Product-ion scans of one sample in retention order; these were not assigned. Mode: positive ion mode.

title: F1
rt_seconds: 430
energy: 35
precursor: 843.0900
mz: [825.3837, 805.7533, 601.9329, 804.7348, 810.1652, 741.3055]
intensity: [100, 77, 64, 56, 56, 27]

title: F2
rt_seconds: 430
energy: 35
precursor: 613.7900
mz: [565.4021, 559.6516, 594.8712, 596.1762, 483.8582]
intensity: [100, 46, 25, 24, 23]

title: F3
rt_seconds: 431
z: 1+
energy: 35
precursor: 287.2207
mz: [269.0354, 245.8382, 199.0025, 225.1185, 241.0888, 264.0491, 243.2601, 175.0219, 271.8599, 229.0336]
intensity: [100, 95, 85, 69, 36, 21, 20, 18, 18, 17]

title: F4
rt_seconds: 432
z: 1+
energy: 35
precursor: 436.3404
mz: [391.0510, 394.4327, 260.7568, 278.8172, 388.1544, 400.0806, 373.3880]
intensity: [100, 22, 6, 5, 5, 5, 4]

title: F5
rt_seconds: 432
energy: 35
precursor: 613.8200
mz: [573.2524, 595.4901, 162.8890, 554.3540, 407.6798, 577.3134, 593.9377]
intensity: [100, 57, 53, 47, 38, 33, 21]

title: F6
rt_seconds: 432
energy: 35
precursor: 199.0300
mz: [180.8652, 82.9365, 158.0440, 111.0778, 107.0827, 96.9850, 155.0896, 128.0937, 120.9170, 92.9019]
intensity: [100, 68, 67, 43, 30, 29, 26, 24, 23, 22]

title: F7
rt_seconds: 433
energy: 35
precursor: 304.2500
mz: [262.8888, 263.7763, 258.9274, 287.1741, 280.8836, 283.8987, 281.8402, 276.9919, 245.0046]
intensity: [100, 27, 18, 18, 17, 16, 9, 5, 4]

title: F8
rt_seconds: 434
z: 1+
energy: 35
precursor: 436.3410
mz: [391.0751, 419.2585, 418.1414]
intensity: [100, 5, 4]

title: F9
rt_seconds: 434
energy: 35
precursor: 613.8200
mz: [595.1465, 574.0536, 606.6954, 572.3346, 598.6281]
intensity: [100, 46, 32, 21, 8]

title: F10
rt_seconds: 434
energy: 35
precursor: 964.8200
mz: [920.8370]
intensity: [100]

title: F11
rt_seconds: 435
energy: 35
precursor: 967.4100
mz: [905.5362]
intensity: [100]

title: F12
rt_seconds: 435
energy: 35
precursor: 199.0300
mz: [154.9765, 82.9216, 96.9574, 110.9907, 157.9776, 121.0797, 92.9113, 181.0564, 68.8994, 106.9751]
intensity: [100, 76, 74, 51, 48, 36, 31, 29, 27, 22]

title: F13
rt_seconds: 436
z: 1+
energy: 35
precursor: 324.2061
mz: [268.1408]
intensity: [100]

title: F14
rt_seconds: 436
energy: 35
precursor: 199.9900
mz: [158.9408]
intensity: [100]

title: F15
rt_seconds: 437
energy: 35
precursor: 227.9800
mz: [186.8737]
intensity: [100]

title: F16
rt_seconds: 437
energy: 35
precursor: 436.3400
mz: [390.9021, 423.2183, 400.0129, 330.6660, 395.4699]
intensity: [100, 24, 16, 9, 4]

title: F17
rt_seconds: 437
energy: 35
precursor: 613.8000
mz: [595.2343, 572.8314]
intensity: [100, 76]

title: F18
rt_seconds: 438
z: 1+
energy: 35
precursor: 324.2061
mz: [268.1276]
intensity: [100]

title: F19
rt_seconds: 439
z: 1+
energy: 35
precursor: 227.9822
mz: [186.8327]
intensity: [100]

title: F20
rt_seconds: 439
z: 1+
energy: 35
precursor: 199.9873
mz: [158.9152]
intensity: [100]

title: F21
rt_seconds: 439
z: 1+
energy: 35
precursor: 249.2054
mz: [173.0058, 116.8916, 175.0388]
intensity: [100, 7, 5]

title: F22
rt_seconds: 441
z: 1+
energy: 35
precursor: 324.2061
mz: [268.1678]
intensity: [100]

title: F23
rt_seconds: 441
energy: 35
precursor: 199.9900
mz: [158.8730]
intensity: [100]

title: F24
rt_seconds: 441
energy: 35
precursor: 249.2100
mz: [172.8751, 114.8462, 174.9613, 230.9988, 101.0119, 116.9072, 221.0361, 190.9386, 208.9651, 203.1442]
intensity: [100, 33, 12, 10, 7, 7, 7, 6, 5, 4]

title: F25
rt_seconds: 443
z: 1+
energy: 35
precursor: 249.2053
mz: [172.9362, 116.9096, 231.0778]
intensity: [100, 11, 9]

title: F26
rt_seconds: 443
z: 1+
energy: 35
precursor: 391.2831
mz: [148.9462, 280.0110, 166.9233, 150.0817, 279.0589, 261.0635, 167.9722, 261.7768, 374.8155, 259.9168]
intensity: [100, 67, 61, 59, 34, 21, 14, 11, 11, 9]

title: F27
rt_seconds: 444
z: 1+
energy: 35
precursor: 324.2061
mz: [269.2274, 268.2120]
intensity: [100, 23]

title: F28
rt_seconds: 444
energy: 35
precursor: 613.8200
mz: [593.1208, 575.3425, 539.3771, 398.2142, 558.7088, 567.9016]
intensity: [100, 74, 50, 48, 47, 31]

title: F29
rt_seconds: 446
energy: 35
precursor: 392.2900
mz: [278.9680, 148.9159, 167.0194, 150.0188, 280.3412, 260.7299, 346.0678, 328.7321, 312.9174, 374.1951]
intensity: [100, 59, 50, 42, 35, 24, 16, 11, 11, 10]

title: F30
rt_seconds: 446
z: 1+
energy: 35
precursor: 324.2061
mz: [269.2534, 268.1854]
intensity: [100, 31]

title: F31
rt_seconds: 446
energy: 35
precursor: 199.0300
mz: [157.9911, 96.9294, 124.9385, 107.0235, 181.1232, 111.0634, 156.9603, 135.0847, 84.9698, 142.0956]
intensity: [100, 23, 21, 21, 18, 18, 14, 11, 8, 8]

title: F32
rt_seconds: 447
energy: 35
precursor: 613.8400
mz: [572.5779, 596.1307]
intensity: [100, 48]

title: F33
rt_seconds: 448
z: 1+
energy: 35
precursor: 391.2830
mz: [148.9278, 278.9957, 280.0407, 167.1193, 349.0217, 260.3273, 318.1295, 168.0566, 347.7451, 261.7487]
intensity: [100, 60, 57, 25, 17, 14, 11, 9, 9, 7]

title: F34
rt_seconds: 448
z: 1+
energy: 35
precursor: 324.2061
mz: [269.1752, 268.1800]
intensity: [100, 26]

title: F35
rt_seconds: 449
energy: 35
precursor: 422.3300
mz: [391.1655, 219.1067]
intensity: [100, 4]

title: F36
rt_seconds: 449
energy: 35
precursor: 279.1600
mz: [204.8353, 166.9391, 148.9742, 261.0897, 145.1278, 237.2894, 237.9958]
intensity: [100, 18, 17, 11, 5, 5, 4]

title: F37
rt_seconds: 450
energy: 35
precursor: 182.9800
mz: [141.8470]
intensity: [100]

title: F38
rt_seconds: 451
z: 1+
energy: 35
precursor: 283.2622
mz: [265.2707, 241.8590, 247.1167, 227.0702, 161.0446, 109.0465, 255.0596]
intensity: [100, 41, 36, 7, 5, 4, 4]

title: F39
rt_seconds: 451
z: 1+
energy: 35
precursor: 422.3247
mz: [391.1292, 404.0216, 381.0886, 403.0255, 357.9962, 332.2041]
intensity: [100, 9, 8, 5, 5, 5]

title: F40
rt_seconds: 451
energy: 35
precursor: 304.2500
mz: [262.8415, 286.9676, 286.2248, 263.8829, 280.8240, 258.8649, 267.9615, 274.7097, 247.7820]
intensity: [100, 70, 44, 34, 30, 13, 7, 7, 4]

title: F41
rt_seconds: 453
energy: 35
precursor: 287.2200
mz: [245.8422, 225.1154, 189.0406, 198.9203, 245.0910, 248.9315, 217.1799, 175.1580, 191.1595, 111.0606]
intensity: [100, 79, 64, 59, 42, 36, 32, 28, 27, 26]

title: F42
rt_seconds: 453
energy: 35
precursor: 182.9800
mz: [141.8315]
intensity: [100]

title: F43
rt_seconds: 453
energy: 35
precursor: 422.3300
mz: [391.1532, 408.2600, 377.2664, 380.9602, 363.2473]
intensity: [100, 14, 7, 6, 5]

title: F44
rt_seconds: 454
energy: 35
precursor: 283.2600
mz: [265.2691, 241.9430, 198.8685, 213.0927, 145.0161, 204.7620, 237.0664, 220.1983]
intensity: [100, 46, 8, 8, 6, 6, 5, 4]

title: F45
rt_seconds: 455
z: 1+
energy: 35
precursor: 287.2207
mz: [199.0178, 246.0818, 225.0268, 240.9623, 217.1993, 174.9314, 223.2134, 250.7814, 231.1116, 266.2667]
intensity: [100, 85, 74, 72, 47, 43, 34, 34, 33, 20]

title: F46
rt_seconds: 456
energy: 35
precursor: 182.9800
mz: [141.9069]
intensity: [100]

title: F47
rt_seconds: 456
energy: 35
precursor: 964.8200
mz: [928.7144]
intensity: [100]

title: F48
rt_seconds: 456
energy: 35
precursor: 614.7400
mz: [604.3898, 576.5670, 596.3929]
intensity: [100, 38, 24]

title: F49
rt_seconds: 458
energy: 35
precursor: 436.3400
mz: [391.1164]
intensity: [100]

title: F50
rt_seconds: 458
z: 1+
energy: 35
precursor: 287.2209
mz: [269.0488, 224.9727, 245.9937, 245.0754, 227.1708, 272.7125, 217.0588, 198.9972, 186.8466, 246.7694]
intensity: [100, 73, 41, 37, 34, 24, 21, 20, 18, 18]

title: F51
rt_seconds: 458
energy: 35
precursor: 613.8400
mz: [590.9318, 505.0046, 443.0004, 595.5869, 468.8493, 560.9917, 483.4390, 572.8641, 567.1411]
intensity: [100, 69, 60, 40, 37, 34, 32, 30, 27]

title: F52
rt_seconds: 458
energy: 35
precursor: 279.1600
mz: [204.7718, 166.8937, 261.2153, 237.9412, 149.0188]
intensity: [100, 17, 15, 13, 10]

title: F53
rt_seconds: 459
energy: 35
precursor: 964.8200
mz: [893.6412, 874.5350]
intensity: [100, 17]

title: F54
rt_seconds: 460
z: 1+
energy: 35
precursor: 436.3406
mz: [391.0711, 395.0109]
intensity: [100, 5]

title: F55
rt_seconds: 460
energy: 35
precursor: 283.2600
mz: [265.2438, 247.2082, 168.7884, 177.0186, 241.8261, 80.8918, 176.1251, 109.0253, 98.8806, 139.0022]
intensity: [100, 50, 19, 12, 12, 8, 5, 5, 5, 4]

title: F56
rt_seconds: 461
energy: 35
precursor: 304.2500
mz: [286.9189, 262.9730, 263.9889, 258.7120, 280.7833, 241.7667, 239.8889, 262.1653, 276.9669]
intensity: [100, 62, 21, 16, 10, 7, 6, 5, 4]

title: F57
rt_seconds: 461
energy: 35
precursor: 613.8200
mz: [583.9420]
intensity: [100]

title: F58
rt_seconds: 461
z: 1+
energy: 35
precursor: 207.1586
mz: [151.0127, 133.0032, 145.0018, 160.9280, 189.0788, 178.2142, 106.8922, 88.9900, 178.9686, 166.0035]
intensity: [100, 50, 46, 11, 11, 9, 8, 7, 5, 4]

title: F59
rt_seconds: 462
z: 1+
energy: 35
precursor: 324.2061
mz: [268.1453]
intensity: [100]

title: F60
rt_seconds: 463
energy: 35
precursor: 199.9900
mz: [158.9252]
intensity: [100]

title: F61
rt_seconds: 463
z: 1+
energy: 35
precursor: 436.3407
mz: [391.2307, 390.4508, 415.4450]
intensity: [100, 7, 4]

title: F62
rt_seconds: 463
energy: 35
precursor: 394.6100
mz: [351.0862, 349.4089, 365.8792, 293.0872, 150.8787, 266.9695, 275.9732, 382.3545, 294.2205, 322.8926]
intensity: [100, 47, 39, 37, 30, 26, 25, 24, 24, 22]

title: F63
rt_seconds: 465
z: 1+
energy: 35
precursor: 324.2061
mz: [268.2145]
intensity: [100]

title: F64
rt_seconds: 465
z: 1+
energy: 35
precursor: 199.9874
mz: [158.8908, 181.9674]
intensity: [100, 4]

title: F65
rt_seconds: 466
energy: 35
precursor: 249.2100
mz: [172.9311, 230.8956, 116.8462, 174.8938]
intensity: [100, 12, 9, 4]

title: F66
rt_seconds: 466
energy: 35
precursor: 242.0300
mz: [200.9153, 219.0817, 224.0658, 191.1543, 221.8674, 109.0311, 196.0086]
intensity: [100, 15, 13, 7, 5, 5, 4]

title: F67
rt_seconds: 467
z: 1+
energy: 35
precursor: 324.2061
mz: [268.1321]
intensity: [100]

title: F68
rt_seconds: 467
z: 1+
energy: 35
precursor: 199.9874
mz: [158.8591]
intensity: [100]

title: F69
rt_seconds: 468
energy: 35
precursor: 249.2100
mz: [172.9585, 114.8994, 231.0528, 174.9013, 116.9461, 100.8727, 193.1653, 158.8981]
intensity: [100, 28, 12, 10, 9, 7, 5, 4]

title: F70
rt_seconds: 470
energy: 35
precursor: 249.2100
mz: [173.0379, 114.9646, 174.8174, 231.0464, 203.1190, 193.1757, 207.9689, 158.8895]
intensity: [100, 29, 15, 11, 7, 6, 5, 4]

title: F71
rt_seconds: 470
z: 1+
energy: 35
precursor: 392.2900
mz: [148.9306, 363.3081, 279.9475, 279.0303, 150.1099, 362.3068, 379.4436, 345.7012, 259.7834, 307.2671]
intensity: [100, 48, 36, 26, 24, 16, 14, 12, 8, 7]

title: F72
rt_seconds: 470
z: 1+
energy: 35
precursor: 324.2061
mz: [269.2434, 268.1341]
intensity: [100, 25]

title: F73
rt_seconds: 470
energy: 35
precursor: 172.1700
mz: [130.8621, 153.8842]
intensity: [100, 4]

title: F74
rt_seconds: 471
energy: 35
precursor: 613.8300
mz: [595.6309, 484.8994, 359.2272, 563.9941, 572.4258]
intensity: [100, 63, 39, 18, 5]

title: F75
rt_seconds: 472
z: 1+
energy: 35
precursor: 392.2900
mz: [331.7118, 280.1434, 166.9150, 278.7891, 150.0414, 260.2433, 148.9342, 302.9684]
intensity: [100, 80, 64, 54, 44, 42, 34, 17]

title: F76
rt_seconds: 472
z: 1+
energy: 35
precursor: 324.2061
mz: [269.2643, 268.0637, 315.8663, 265.2267, 291.3047]
intensity: [100, 11, 8, 5, 5]

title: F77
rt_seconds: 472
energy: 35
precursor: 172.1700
mz: [130.8625, 153.8501, 148.8701]
intensity: [100, 9, 6]

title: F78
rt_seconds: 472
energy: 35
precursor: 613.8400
mz: [569.2606, 355.8861, 596.2100, 357.0541, 572.6351, 595.3051, 410.6617, 567.6165]
intensity: [100, 41, 35, 34, 28, 23, 22, 10]

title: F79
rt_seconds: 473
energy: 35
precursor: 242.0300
mz: [200.9423, 224.0747, 198.1549, 213.8538, 206.2338, 230.8271, 128.9504]
intensity: [100, 23, 23, 13, 6, 6, 4]

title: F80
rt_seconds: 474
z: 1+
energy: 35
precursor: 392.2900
mz: [279.8989, 149.1013, 150.0299, 374.1406, 166.9529, 266.0610, 260.7370, 216.9516, 306.3006]
intensity: [100, 46, 26, 26, 24, 18, 11, 6, 5]

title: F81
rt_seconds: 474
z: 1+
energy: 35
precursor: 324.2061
mz: [269.1964, 268.1358, 213.0228]
intensity: [100, 27, 6]

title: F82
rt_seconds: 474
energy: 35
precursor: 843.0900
mz: [801.8195, 760.2973, 628.4290]
intensity: [100, 25, 9]

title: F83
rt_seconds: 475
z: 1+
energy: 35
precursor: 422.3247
mz: [391.2418, 372.7278, 409.7840, 382.6612, 351.1109, 315.8486]
intensity: [100, 36, 19, 16, 5, 4]

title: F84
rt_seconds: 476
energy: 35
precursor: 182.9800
mz: [141.8862]
intensity: [100]

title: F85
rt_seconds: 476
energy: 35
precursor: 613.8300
mz: [584.4373]
intensity: [100]

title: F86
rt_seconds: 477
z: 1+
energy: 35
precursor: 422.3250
mz: [407.2926, 376.7221, 391.0488, 396.8349, 363.8822, 289.2936]
intensity: [100, 98, 70, 67, 42, 24]

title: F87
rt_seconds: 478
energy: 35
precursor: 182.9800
mz: [141.8509]
intensity: [100]

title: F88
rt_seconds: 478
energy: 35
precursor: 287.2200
mz: [259.2169, 245.8006, 269.1705, 277.7549, 280.8732, 269.9381, 281.9481, 262.9155, 189.1221, 219.2476]
intensity: [100, 81, 79, 69, 65, 61, 53, 45, 36, 35]

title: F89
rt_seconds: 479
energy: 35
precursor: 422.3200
mz: [391.2461, 414.1436, 358.4315, 400.2499, 362.2848, 307.0844, 374.0156, 380.0422, 409.7900, 319.8975]
intensity: [100, 56, 34, 33, 32, 27, 23, 23, 22, 20]

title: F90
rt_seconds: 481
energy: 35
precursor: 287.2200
mz: [245.9646, 276.1193, 270.3287, 269.1634, 260.7812, 265.7612, 280.8349, 279.2952, 230.8334, 225.0277]
intensity: [100, 95, 38, 34, 31, 29, 26, 22, 21, 17]

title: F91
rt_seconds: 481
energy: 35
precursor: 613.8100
mz: [601.0818, 549.4490, 567.8442, 514.0172, 179.1085, 575.8657]
intensity: [100, 36, 32, 24, 20, 8]

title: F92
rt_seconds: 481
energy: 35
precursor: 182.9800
mz: [141.8311]
intensity: [100]

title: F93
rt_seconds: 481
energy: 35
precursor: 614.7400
mz: [587.4493, 576.3322, 585.1349, 575.6381, 395.1035]
intensity: [100, 43, 40, 30, 14]

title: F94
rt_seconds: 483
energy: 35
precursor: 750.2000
mz: [712.5484, 722.7623]
intensity: [100, 97]

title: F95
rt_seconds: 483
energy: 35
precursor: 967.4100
mz: [805.1860, 929.9961, 264.1752, 928.9657]
intensity: [100, 62, 48, 29]

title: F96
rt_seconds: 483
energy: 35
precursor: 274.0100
mz: [265.0603, 267.1587, 261.9272, 219.8142, 256.8321, 253.2462, 153.1667]
intensity: [100, 84, 20, 17, 10, 6, 5]

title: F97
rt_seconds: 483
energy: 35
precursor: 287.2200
mz: [281.1971, 275.2639, 266.2820, 271.8647, 276.0444, 241.2776, 246.8499, 267.9097, 270.8654, 281.9799]
intensity: [100, 46, 27, 20, 17, 13, 11, 11, 8, 7]

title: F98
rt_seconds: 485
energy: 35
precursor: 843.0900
mz: [828.4265, 454.2717, 768.9138]
intensity: [100, 23, 20]

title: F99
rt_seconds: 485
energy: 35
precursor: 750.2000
mz: [711.7510, 655.4315, 670.1430, 523.9312, 722.4182, 250.0663, 732.0521, 708.6036]
intensity: [100, 47, 37, 27, 21, 18, 15, 8]

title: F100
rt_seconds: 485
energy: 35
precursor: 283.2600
mz: [274.9424, 247.2380, 241.8269, 254.9397, 271.2611, 266.3189, 238.1419, 268.8779, 135.1699, 271.8996]
intensity: [100, 49, 44, 33, 31, 29, 27, 19, 19, 18]

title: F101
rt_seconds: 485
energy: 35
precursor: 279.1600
mz: [273.2988, 270.0354]
intensity: [100, 5]

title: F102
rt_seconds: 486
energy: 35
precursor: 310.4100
mz: [289.0485, 284.9314, 278.8323, 298.8972, 297.3379, 304.2851, 298.1900, 287.0708, 190.1461, 175.1148]
intensity: [100, 76, 57, 55, 47, 45, 44, 28, 25, 25]

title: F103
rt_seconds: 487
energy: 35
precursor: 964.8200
mz: [914.4979, 935.2103, 925.6209, 709.1536, 857.5998, 538.7904]
intensity: [100, 64, 45, 37, 37, 20]

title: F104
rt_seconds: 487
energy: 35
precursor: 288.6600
mz: [282.2302, 227.1810, 244.1593, 190.1692, 266.7633, 283.1189, 271.3130, 276.2274, 272.9855, 276.8896]
intensity: [100, 73, 70, 54, 46, 28, 24, 24, 22, 17]

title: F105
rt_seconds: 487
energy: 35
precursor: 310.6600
mz: [301.7786, 288.8607, 295.0101, 284.8204, 294.1211, 304.8028, 299.3555, 175.0246, 166.1109]
intensity: [100, 19, 16, 15, 12, 10, 9, 7, 5]

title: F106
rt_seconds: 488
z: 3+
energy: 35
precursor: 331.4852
mz: [325.4100, 432.8788, 308.4545, 319.7611, 322.1358, 423.5372, 376.9262, 424.3416, 322.8257, 310.4107]
intensity: [100, 54, 52, 45, 44, 39, 22, 21, 16, 15]

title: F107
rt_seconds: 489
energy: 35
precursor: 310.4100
mz: [294.6976, 284.7128, 303.6840, 304.7031, 298.8332, 288.7580, 297.8859, 291.3468, 146.9388, 207.1670]
intensity: [100, 55, 48, 39, 38, 37, 35, 19, 19, 13]

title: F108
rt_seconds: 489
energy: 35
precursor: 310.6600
mz: [288.8972, 303.7386, 294.8407, 297.8072, 284.8136, 291.3234, 286.1560, 302.8770, 263.0237, 279.0323]
intensity: [100, 84, 70, 47, 27, 26, 22, 20, 14, 13]

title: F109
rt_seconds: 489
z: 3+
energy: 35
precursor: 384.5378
mz: [372.9688, 512.4710, 503.5530, 378.6584, 439.4022, 584.4223, 284.9246, 355.6609, 342.0811, 513.3674]
intensity: [100, 95, 71, 52, 36, 22, 18, 17, 10, 9]

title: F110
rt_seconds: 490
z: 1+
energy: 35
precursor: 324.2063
mz: [268.1688]
intensity: [100]

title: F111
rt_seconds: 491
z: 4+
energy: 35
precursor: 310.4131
mz: [388.1237, 384.7436, 355.7322, 303.7333, 301.7037, 378.7724, 382.1640, 288.8291, 370.9853, 385.4320]
intensity: [100, 95, 37, 19, 16, 14, 14, 10, 8, 7]

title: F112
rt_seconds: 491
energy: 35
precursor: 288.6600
mz: [226.9718, 244.1995, 280.2756, 190.2462, 275.8923, 279.2143, 228.2453, 267.2038, 245.1883, 281.2216]
intensity: [100, 96, 63, 63, 57, 50, 26, 26, 20, 17]

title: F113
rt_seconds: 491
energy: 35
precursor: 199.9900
mz: [158.9029, 194.0645]
intensity: [100, 30]

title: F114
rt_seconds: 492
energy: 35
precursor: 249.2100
mz: [242.8872, 172.8902, 240.1654, 243.8165, 230.9834, 237.0872, 205.9563, 174.9778, 241.0168, 238.0919]
intensity: [100, 80, 33, 29, 26, 23, 19, 12, 10, 8]

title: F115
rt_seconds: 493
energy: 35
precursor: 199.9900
mz: [158.9293, 194.0772, 179.8511]
intensity: [100, 71, 5]

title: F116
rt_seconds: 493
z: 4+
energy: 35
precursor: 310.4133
mz: [388.1252, 384.8582, 355.7843, 301.9947, 371.0621, 378.9261, 301.3283, 454.8610, 388.8246, 284.8114]
intensity: [100, 98, 39, 22, 22, 20, 14, 8, 7, 7]

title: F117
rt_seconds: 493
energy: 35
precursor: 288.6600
mz: [244.1260, 270.8902, 255.7946, 226.9568, 280.2803, 189.0784, 146.9956, 190.2013, 110.0497, 225.0822]
intensity: [100, 86, 70, 58, 43, 39, 36, 31, 27, 16]

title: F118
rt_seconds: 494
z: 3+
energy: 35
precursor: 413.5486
mz: [402.0636, 555.8774, 546.9297, 483.0399, 547.6058, 407.8647, 671.4636, 556.5403, 404.2722, 401.4310]
intensity: [100, 54, 45, 45, 44, 42, 24, 23, 23, 14]

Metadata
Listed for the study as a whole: food metagenome, blank sample
Mass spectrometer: LTQ-FT (Thermo Fisher Scientific)
Sample: food: Natto; organism: food metagenome
Title: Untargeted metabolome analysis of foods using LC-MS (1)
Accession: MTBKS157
